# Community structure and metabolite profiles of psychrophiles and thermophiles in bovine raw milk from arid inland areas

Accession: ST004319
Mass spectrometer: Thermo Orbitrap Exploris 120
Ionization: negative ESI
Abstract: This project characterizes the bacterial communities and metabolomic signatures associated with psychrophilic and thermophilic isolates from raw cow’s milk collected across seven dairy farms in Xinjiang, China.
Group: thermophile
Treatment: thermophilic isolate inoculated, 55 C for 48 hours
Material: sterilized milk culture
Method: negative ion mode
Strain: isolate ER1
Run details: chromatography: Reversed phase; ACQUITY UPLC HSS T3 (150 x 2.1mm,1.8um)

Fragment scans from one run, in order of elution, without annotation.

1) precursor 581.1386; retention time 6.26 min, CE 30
61.9886:34
78.9589:17
116.9288:100
117.9291:29
295.0575:21
299.2624:17
300.7429:14
315.0637:28
335.0705:23
355.0761:63
375.0852:58
395.0900:19
415.0986:32
487.7521:13
534.1372:18
535.1415:30
536.1465:16

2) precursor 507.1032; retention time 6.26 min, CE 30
197.1420:2
254.3128:3
328.9981:4
347.0114:5
461.0152:4
461.0984:100
462.0975:17

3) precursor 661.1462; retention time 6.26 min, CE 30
103.0407:71
119.0780:46
241.2167:45
331.0379:79
338.9501:40
475.1017:62
495.1037:62
511.1706:100
512.1673:45
659.1734:38

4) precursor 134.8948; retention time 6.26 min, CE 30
134.0477:1
134.8660:6
134.8949:100
134.9157:1
134.9222:1
134.9395:1

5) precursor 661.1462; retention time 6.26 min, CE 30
103.0405:46
241.2192:28
331.0379:72
351.0441:37
352.0481:30
475.0952:59
495.1039:31
511.1688:100
512.1672:45
587.5397:33

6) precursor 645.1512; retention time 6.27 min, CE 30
94.9481:8
199.9636:7
200.1668:7
215.7637:8
262.0308:8
299.0489:8
319.0572:22
339.0630:28
340.0691:8
359.0684:35
379.0750:57
399.0812:100
400.0834:8
407.1840:9
419.0895:84
420.0936:8
437.4977:7
439.0956:31
459.1032:47
479.1082:61
499.1140:10
511.1701:16
512.1659:40
513.1697:23
627.5212:64

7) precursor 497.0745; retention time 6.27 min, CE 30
55.9733:9
274.8817:12
461.0992:100
462.0999:20

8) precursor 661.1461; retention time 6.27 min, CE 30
103.0405:49
108.1320:32
289.0296:37
331.0370:69
395.0735:36
415.0771:30
432.2833:31
435.0816:51
455.0887:36
475.0934:50
476.1031:45
495.1052:48
511.1699:100
512.1700:78

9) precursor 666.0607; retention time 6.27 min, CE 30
74.0084:5
274.8793:1
367.2962:1
538.1868:1
636.0657:1
666.0608:100

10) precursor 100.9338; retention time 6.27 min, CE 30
73.0296:1
100.9338:100

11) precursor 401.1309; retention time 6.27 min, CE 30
238.9870:1
251.0234:6
269.0341:100
270.0344:7
383.1198:1

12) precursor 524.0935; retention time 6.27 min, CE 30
61.9885:100
63.8929:4
72.9782:3
74.9684:3
233.2830:3
341.3922:4
391.1711:5
391.2346:91
392.2343:29
429.9293:4
453.4412:4

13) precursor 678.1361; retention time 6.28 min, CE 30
71.9966:86
140.0126:91
233.2928:100

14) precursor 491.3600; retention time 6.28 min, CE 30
284.1138:1
285.1163:1
433.2636:100
434.2656:14

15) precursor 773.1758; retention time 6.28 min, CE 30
152.9965:5
196.8960:4
253.2161:4
281.2488:100
282.2504:17
283.2642:6
367.0566:7
387.0645:5
388.0685:6
407.0694:7
408.0714:9
427.0753:10
428.0802:10
447.0819:11
448.0860:9
467.0901:10
468.0921:8
487.0946:11
488.0989:12
507.1012:11
508.1062:8
511.1645:4
547.1138:4
567.1232:15
568.1251:15
587.1284:8
588.1304:9
641.9963:5

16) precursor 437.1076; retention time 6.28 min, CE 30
78.9589:4
96.9479:2
152.9959:22
269.0340:100
270.0364:7
287.0470:3
322.0010:3
391.2375:3
401.1307:5
404.7640:2
419.2685:3

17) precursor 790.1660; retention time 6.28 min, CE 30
111.1379:36
116.9287:100
120.8854:32
186.1890:44
217.8571:35
255.2337:62
281.2478:55
283.2634:59
291.8148:38
431.1953:56
525.1546:32
654.6061:38

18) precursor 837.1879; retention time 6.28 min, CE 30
108.0269:32
116.9289:33
125.9420:35
239.7405:30
283.2633:46
431.0715:40
471.0802:84
491.0919:78
511.0969:92
531.1041:83
551.1102:78
571.1155:45
591.1207:48
611.1263:100
631.1288:81
786.6555:62

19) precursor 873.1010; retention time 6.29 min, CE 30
100.9339:100
101.9340:4
116.9289:8
144.9236:25
152.9959:5
168.0434:9
279.2336:5
281.2491:15
367.3594:10
467.0887:4
487.0943:5
507.1040:6
527.1082:7
547.1093:7
567.1215:5
587.1284:4
607.1311:8
607.3606:12
608.3636:3
627.1370:26
647.1459:15
705.4967:12
782.4164:3
812.6731:19
813.6701:11
819.5870:3
836.4731:37
837.4742:20

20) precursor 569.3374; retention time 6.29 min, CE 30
281.2388:2
346.9189:2
391.2348:100
392.2362:10
505.3199:4
523.3333:5

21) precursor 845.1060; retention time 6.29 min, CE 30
99.9261:5
116.9288:100
117.9290:6
152.9965:4
168.0426:12
279.2324:3
281.2454:2
339.3263:2
785.6554:50
818.0260:2

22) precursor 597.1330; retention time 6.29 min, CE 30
103.0406:24
116.9203:12
116.9285:74
130.9927:16
155.9420:13
265.2815:14
267.0270:14
287.0299:16
307.0388:33
330.0514:13
371.0719:21
391.0815:20
419.0541:20
419.2666:43
431.0920:26
461.0968:16
464.2777:28
465.2752:17
469.2113:34
470.2134:27
471.2105:15
506.3245:20
542.2451:14
551.3068:100

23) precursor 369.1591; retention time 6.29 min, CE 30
145.9964:44
282.6925:41
323.3307:100

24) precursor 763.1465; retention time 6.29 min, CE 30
96.9698:68
105.8944:61
116.9287:97
269.2483:66
324.6644:72
627.5222:100

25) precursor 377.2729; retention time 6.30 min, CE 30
63.9526:100
154.8671:84
169.1835:99
185.7858:91

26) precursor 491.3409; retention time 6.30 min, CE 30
83.9283:1
164.1821:1
175.1172:2
433.2027:1
433.2635:100
434.2656:13

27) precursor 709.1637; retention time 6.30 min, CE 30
116.9288:7
241.2180:14
242.2205:8
274.8816:17
304.2377:7
323.0513:10
343.0546:13
363.0624:25
383.0688:55
388.9677:37
389.9690:14
390.9667:16
403.0740:83
417.6943:7
423.0821:78
424.3531:13
443.0888:100
444.0921:13
463.0945:82
464.0948:8
483.1017:52
503.1152:29
523.1151:92
524.1190:7
541.2543:25
543.1230:24
583.2998:19
651.3290:7

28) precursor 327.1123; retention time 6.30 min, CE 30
56.7450:100
137.2144:82
137.2268:73

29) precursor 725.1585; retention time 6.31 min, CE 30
103.0403:43
152.9960:15
173.0464:11
279.2330:21
305.0389:13
313.0303:19
333.0358:33
335.0305:24
353.0410:24
355.0360:44
373.0491:14
375.0419:62
395.0476:48
399.0680:12
415.0559:13
419.0753:24
439.0786:51
459.0853:50
461.0082:17
479.0912:46
499.0974:32
503.0520:22
519.1033:94
539.1096:100
556.9948:32
559.1126:22
599.0398:21
671.0803:31

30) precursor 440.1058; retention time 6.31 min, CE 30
68.1013:31
269.0343:100
270.0368:72

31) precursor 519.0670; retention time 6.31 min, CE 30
70.0198:81
341.0746:100
383.1161:92
385.1256:81
462.2262:83
473.4927:87

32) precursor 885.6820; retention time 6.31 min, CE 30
145.8979:10
174.0569:13
227.1199:15
245.1302:59
246.1336:22
262.1565:15
263.1573:16
283.2641:26
361.2240:19
362.2283:12
374.1936:10
392.2009:40
393.2013:29
409.2288:17
410.2258:23
447.7267:12
476.2254:13
492.2731:27
508.2973:12
535.2259:10
621.3762:15
638.3377:18
639.3396:43
655.3579:48
656.3666:95
825.5286:33
826.5281:14
850.4893:100

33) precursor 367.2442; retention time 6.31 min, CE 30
276.0160:67
298.1229:100
307.8697:64
332.6645:54

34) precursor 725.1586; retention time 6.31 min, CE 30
82.0561:33
279.2341:100
281.2486:61
353.0437:37
375.0416:54
459.0876:65
460.0858:39
519.1053:52
520.1096:39
524.6304:37
539.1109:56
679.8624:37
680.6337:57

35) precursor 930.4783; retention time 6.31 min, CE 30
99.9257:2
116.9287:61
117.9290:5
132.0045:2
184.1056:2
227.1193:4
245.1293:10
262.1575:2
361.2265:4
374.1873:2
381.1232:2
392.1996:7
409.2270:5
411.1434:2
491.2685:8
508.2940:6
539.2615:2
600.9115:2
607.3645:9
638.3369:15
655.3616:32
656.3695:3
884.2750:2
884.4719:100
885.4724:23

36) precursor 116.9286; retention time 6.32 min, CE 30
99.9259:2
116.9287:100

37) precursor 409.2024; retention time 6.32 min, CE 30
260.1394:3
272.0927:4
273.0744:13
312.1363:3
391.2348:100
392.2380:14
409.1987:58

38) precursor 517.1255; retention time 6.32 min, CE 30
58.9184:34
63.0351:35
298.1949:30
313.8682:40
347.0136:100
348.0114:47
384.1222:50
470.2173:41
471.2198:36
503.6105:33

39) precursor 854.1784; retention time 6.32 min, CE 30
134.8952:46
283.2646:36
303.2338:100
446.7953:22

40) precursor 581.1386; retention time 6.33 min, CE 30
62.0456:98
109.1240:76
202.0499:85
355.0738:100
371.8864:86

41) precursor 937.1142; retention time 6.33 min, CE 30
100.9338:100
101.9341:6
138.1690:3
144.9237:22
199.7639:3
279.2317:3
571.1089:5
597.8336:3
636.8069:3
671.1497:5
691.1486:5

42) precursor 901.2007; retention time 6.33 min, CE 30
114.9346:29
116.9286:43
495.0875:36
515.0891:73
535.0963:64
555.1033:100
575.1097:85
595.1110:57
615.1204:52
635.1321:45
655.1277:64
675.1400:89
695.1400:40
813.4689:27

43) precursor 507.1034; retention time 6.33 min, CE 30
329.0020:5
347.0099:5
443.0856:2
449.0634:1
461.0984:100
462.0992:15
479.1093:2

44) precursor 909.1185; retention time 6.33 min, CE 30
99.9260:6
116.9287:100
117.9287:5
504.7983:2

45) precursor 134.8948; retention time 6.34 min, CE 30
134.0476:1
134.8661:5
134.8949:100
134.9159:1
134.9221:1
134.9395:1

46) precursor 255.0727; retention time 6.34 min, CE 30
52.4165:100
53.4894:87
55.6699:88
105.9780:95
110.3186:91

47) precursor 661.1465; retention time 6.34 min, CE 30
171.1679:20
241.2172:34
511.1729:100
512.1713:23
529.1851:24

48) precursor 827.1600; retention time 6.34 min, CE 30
279.2336:100
281.2502:47
303.2346:90
713.1238:44

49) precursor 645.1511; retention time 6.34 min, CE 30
96.9220:11
116.9293:12
169.9992:12
299.0491:16
319.0565:22
339.0616:22
359.0685:33
379.0773:28
399.0816:73
400.0863:13
407.1873:21
419.0916:60
431.1969:13
439.0975:36
459.1024:34
479.1078:53
499.1073:11
511.1667:32
512.0862:14
512.1711:70
513.1707:45
598.5467:12
627.5234:100

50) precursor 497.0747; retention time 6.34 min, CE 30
86.9406:9
186.0718:12
461.0967:100
462.1003:15

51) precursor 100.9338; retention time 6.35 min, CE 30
73.0296:1
100.9338:100
